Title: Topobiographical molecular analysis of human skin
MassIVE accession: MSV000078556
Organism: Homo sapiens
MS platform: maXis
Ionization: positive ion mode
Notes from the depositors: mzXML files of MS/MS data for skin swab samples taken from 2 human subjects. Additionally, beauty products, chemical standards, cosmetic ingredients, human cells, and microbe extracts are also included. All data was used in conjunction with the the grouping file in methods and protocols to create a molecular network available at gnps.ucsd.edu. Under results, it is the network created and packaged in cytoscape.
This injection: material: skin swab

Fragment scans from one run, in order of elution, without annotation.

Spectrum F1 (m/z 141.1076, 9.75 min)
mz <- c(141.111, 112.085, 98.069, 117.980, 113.085)
intensity <- c(1000, 258, 85, 52, 39)

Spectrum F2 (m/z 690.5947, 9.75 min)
mz <- c(255.230, 283.262, 256.235, 269.242, 687.525, 365.140, 688.644, 688.012, 309.276, 284.265, 673.593, 337.102, 659.799, 249.188, 297.278, 200.148, 298.732, 113.061)
intensity <- c(1000, 617, 443, 204, 196, 192, 187, 183, 174, 149, 149, 140, 128, 119, 119, 115, 115, 111)

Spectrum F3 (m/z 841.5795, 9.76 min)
mz <- c(838.635, 839.138, 839.642, 341.265, 115.110, 117.089, 542.111, 541.118, 703.255, 173.152, 346.158, 556.392, 175.130, 839.053, 838.472, 839.451, 227.204, 337.091)
intensity <- c(1000, 958, 513, 197, 148, 146, 134, 126, 124, 122, 122, 122, 112, 107, 102, 92, 88, 88)

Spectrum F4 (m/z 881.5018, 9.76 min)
mz <- c(177.089, 338.309, 878.582, 111.043, 337.307, 877.576, 545.230, 178.089, 878.744, 378.200, 269.243, 365.123, 399.175, 559.392, 407.966, 174.140, 219.065, 599.281)
intensity <- c(1000, 968, 884, 673, 631, 621, 589, 547, 526, 400, 379, 347, 347, 337, 326, 305, 284, 284)

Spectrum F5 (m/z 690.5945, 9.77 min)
mz <- c(255.231, 256.236, 283.261, 688.015, 297.272, 177.091, 310.281, 309.276, 687.522, 269.247, 673.606, 381.108, 671.495, 99.044, 375.209, 541.403, 133.082, 142.097)
intensity <- c(1000, 571, 476, 257, 233, 214, 209, 205, 205, 200, 181, 152, 133, 129, 119, 114, 109, 109)

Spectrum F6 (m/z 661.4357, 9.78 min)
mz <- c(269.245, 283.261, 365.134, 225.072, 658.508, 281.244, 468.333, 227.198, 337.099, 309.280, 272.189, 253.211, 311.292, 284.266, 226.077, 225.187, 255.231, 151.079)
intensity <- c(1000, 648, 565, 385, 377, 356, 287, 246, 217, 213, 209, 197, 197, 193, 189, 184, 180, 176)

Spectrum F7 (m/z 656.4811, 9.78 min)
mz <- c(225.072, 467.333, 468.338, 226.076, 151.073, 337.200, 207.062, 309.276, 179.068, 355.215, 307.264, 189.049, 197.078, 133.063, 152.079, 469.339, 337.100, 107.088)
intensity <- c(1000, 795, 383, 302, 301, 257, 252, 184, 159, 152, 122, 117, 117, 105, 100, 89, 87, 77)

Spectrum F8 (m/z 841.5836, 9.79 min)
mz <- c(838.632, 839.135, 839.634, 173.151, 318.170, 541.112, 346.164, 116.114, 542.119, 231.191, 115.109, 782.550, 117.088, 381.104, 233.173, 342.267, 364.174, 837.624)
intensity <- c(1000, 954, 626, 207, 178, 140, 135, 120, 116, 108, 106, 99, 94, 94, 92, 92, 87, 87)

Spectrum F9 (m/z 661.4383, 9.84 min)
mz <- c(269.245, 365.134, 225.074, 283.258, 658.495, 356.216, 105.069, 161.059, 468.333, 189.052, 207.064, 269.731, 133.061, 243.174, 244.091, 659.505, 179.070, 437.878)
intensity <- c(1000, 638, 590, 384, 256, 221, 205, 176, 173, 160, 157, 157, 154, 151, 141, 141, 138, 128)

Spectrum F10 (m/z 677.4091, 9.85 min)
mz <- c(365.133, 337.103, 366.136, 338.104, 283.258, 367.139)
intensity <- c(1000, 583, 161, 131, 52, 49)

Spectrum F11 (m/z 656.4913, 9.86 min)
mz <- c(225.073, 355.208, 467.333, 243.086, 207.063, 468.338, 161.057, 356.210, 226.076, 189.051, 309.275, 133.061, 365.132, 179.066, 366.138, 269.245, 282.134, 656.491)
intensity <- c(1000, 691, 584, 447, 313, 296, 282, 282, 251, 241, 217, 210, 199, 168, 165, 161, 161, 161)

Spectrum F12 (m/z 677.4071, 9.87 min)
mz <- c(365.134, 337.102, 366.135)
intensity <- c(1000, 515, 245)

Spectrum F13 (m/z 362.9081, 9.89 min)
mz <- c(163.074, 164.077, 105.032, 106.037, 243.098, 158.962)
intensity <- c(1000, 214, 191, 139, 66, 63)

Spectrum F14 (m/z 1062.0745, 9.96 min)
mz <- c(141.111, 142.116, 112.084, 1026.197, 1039.963, 509.743, 375.763, 166.123, 323.105, 789.993, 1015.209, 98.067, 277.061, 287.145, 350.851, 924.242, 1018.474, 105.034)
intensity <- c(1000, 111, 102, 102, 102, 83, 79, 76, 76, 76, 76, 73, 73, 73, 73, 73, 73, 70)

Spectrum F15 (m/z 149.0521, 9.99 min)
mz <- c(105.032, 89.940, 128.947, 130.004, 130.966, 113.965, 126.972, 106.039, 131.969, 125.963, 139.972, 98.959, 114.968, 95.081, 128.972, 133.955, 108.962, 132.002)
intensity <- c(1000, 583, 340, 340, 340, 311, 282, 262, 262, 252, 243, 233, 233, 214, 214, 214, 204, 204)

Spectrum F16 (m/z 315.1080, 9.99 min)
mz <- c(149.058, 105.032, 177.089, 106.035, 150.059, 178.092, 111.935, 134.031, 96.959, 248.906, 117.070, 103.051, 162.993, 250.888, 282.044, 211.990, 265.869, 313.060)
intensity <- c(1000, 507, 390, 128, 96, 66, 53, 53, 51, 51, 49, 47, 47, 47, 47, 45, 45, 45)

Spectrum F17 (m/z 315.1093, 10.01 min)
mz <- c(149.058, 177.089, 105.032, 150.063)
intensity <- c(1000, 344, 202, 109)

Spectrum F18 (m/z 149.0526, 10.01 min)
mz <- c(105.031, 113.962, 131.972, 131.929, 96.959, 118.964, 106.039, 130.006, 109.099, 128.981, 145.996, 124.020, 126.965, 129.954, 130.963)
intensity <- c(1000, 279, 258, 248, 237, 237, 227, 227, 206, 206, 206, 196, 196, 196, 144)

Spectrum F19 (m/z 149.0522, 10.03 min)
mz <- c(149.052, 105.028, 106.030, 130.960, 131.997, 113.959, 112.951, 130.000, 88.976, 118.057, 138.037, 126.999, 115.935, 105.998, 89.935)
intensity <- c(1000, 475, 99, 99, 92, 85, 68, 65, 58, 58, 58, 56, 51, 48, 46)
